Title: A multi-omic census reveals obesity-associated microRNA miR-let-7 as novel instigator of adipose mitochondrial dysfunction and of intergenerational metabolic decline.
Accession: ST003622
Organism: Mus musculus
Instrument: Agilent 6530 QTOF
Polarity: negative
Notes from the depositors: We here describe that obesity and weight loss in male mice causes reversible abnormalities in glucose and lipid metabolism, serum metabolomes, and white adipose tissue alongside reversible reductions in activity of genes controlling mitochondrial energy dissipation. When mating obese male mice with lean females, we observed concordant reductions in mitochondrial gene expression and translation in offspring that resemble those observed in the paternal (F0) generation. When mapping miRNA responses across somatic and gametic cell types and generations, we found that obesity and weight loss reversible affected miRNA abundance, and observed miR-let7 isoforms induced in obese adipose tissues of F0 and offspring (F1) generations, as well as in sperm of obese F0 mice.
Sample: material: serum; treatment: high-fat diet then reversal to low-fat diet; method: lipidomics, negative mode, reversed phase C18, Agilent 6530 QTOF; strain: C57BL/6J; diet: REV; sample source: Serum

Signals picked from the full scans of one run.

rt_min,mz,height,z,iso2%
0.30,520.908,2.1e4,-,-
0.30,1647.986,1.8e4,1,-
0.30,656.882,1.7e4,-,-
0.30,792.858,1.6e4,-,-
0.30,384.934,1.5e4,-,-
0.30,928.832,8.5e3,-,-
0.30,1064.808,6.2e3,-,-
0.30,1200.779,4.7e3,-,-
0.40,1035.992,6.3e4,-,-
0.41,956.973,1.0e4,-,-
0.49,955.970,4.9e4,-,-
0.49,957.968,1.8e4,-,-
0.53,1036.993,8.0e3,-,-
0.62,958.970,3.9e3,-,-
0.63,1034.991,3.9e5,-,-
0.68,233.029,8.9e3,-,-
0.70,1033.988,1.6e6,-,-
0.72,226.978,1.5e4,1,-
0.73,248.960,3.1e4,-,-
0.75,792.858,1.6e4,-,-
0.75,1200.784,4.2e3,-,-
0.77,156.993,5.7e3,-,-
0.78,293.178,8.7e3,1,-
0.78,271.227,8.6e3,1,-
0.78,291.164,6.9e3,-,-
0.78,365.232,6.6e3,1,-
0.78,239.163,5.8e3,-,-
0.78,827.490,5.5e3,1,50
0.78,631.404,5.4e3,1,-
0.78,587.378,5.0e3,1,-
0.78,157.123,4.9e3,-,-
0.78,895.559,4.7e3,1,22
0.78,225.150,4.6e3,-,-
0.78,409.258,4.0e3,1,-
0.78,391.283,3.9e3,1,-
0.78,169.123,3.4e3,-,-
0.79,851.535,1.1e4,1,16
0.79,321.207,7.7e3,1,-
0.79,499.171,3.5e3,1,-
0.80,783.464,8.8e3,1,41
0.80,561.152,5.0e3,1,-
0.80,295.226,4.0e3,1,-
0.81,807.508,1.8e4,1,14
0.81,572.321,5.1e3,1,21
0.81,277.181,3.7e3,-,-
0.81,543.351,3.3e3,1,-
0.81,241.181,4.0e4,1,3
0.81,584.323,8.7e3,1,17
0.81,215.034,3.6e3,-,-
0.82,763.483,2.3e4,1,13
0.82,323.184,1.1e4,1,57
0.82,625.164,4.5e3,1,-
0.82,377.155,3.5e3,-,-
0.83,739.438,9.4e3,1,51
0.83,526.313,7.0e3,1,-
0.83,233.153,4.3e3,-,-
0.83,962.023,4.0e3,-,-
0.85,1162.182,6.0e3,1,-
0.86,963.004,3.6e3,-,-
0.86,966.000,6.6e4,1,-
0.86,719.456,2.2e4,1,11
0.86,695.412,9.0e3,1,46
0.87,980.017,1.2e7,1,4
0.87,980.258,1.1e6,1,-
0.87,1033.988,3.1e5,1,4
0.87,955.972,1.8e5,1,33
0.87,983.013,1.1e5,1,-
0.87,805.985,7.7e4,1,3
0.87,1062.018,1.9e4,1,7
0.87,981.622,1.3e4,-,-
0.87,1079.977,1.1e4,1,13
0.87,978.978,6.2e3,-,-
0.87,994.030,5.6e3,-,-
0.87,981.747,4.3e3,-,-
0.87,1024.040,3.6e3,1,-
0.88,1040.038,7.1e3,1,-
0.88,996.014,4.3e3,-,-
0.89,1010.025,1.4e4,1,-
0.91,675.429,2.0e4,1,11
0.91,576.329,1.1e4,1,-
0.91,171.138,1.0e4,-,-
0.91,651.385,9.2e3,1,41
0.91,600.331,5.2e3,-,-
0.91,253.142,3.4e3,-,-
0.91,195.138,4.9e3,-,-
0.93,552.329,5.4e4,1,-
0.93,634.333,4.8e3,1,-
0.93,61.989,3.6e3,-,-
0.94,143.991,7.3e3,-,-
0.94,607.359,5.7e3,1,49
0.94,174.002,3.3e3,-,-
0.95,387.025,9.3e3,-,-
0.95,463.011,5.9e3,-,-
0.95,225.002,5.0e3,-,-
0.95,243.196,4.8e3,-,-
0.95,388.252,3.8e3,-,-
0.95,253.032,3.7e3,-,-
0.95,325.197,3.7e3,-,-
0.95,335.034,3.3e3,-,-
0.96,631.398,1.8e4,1,-
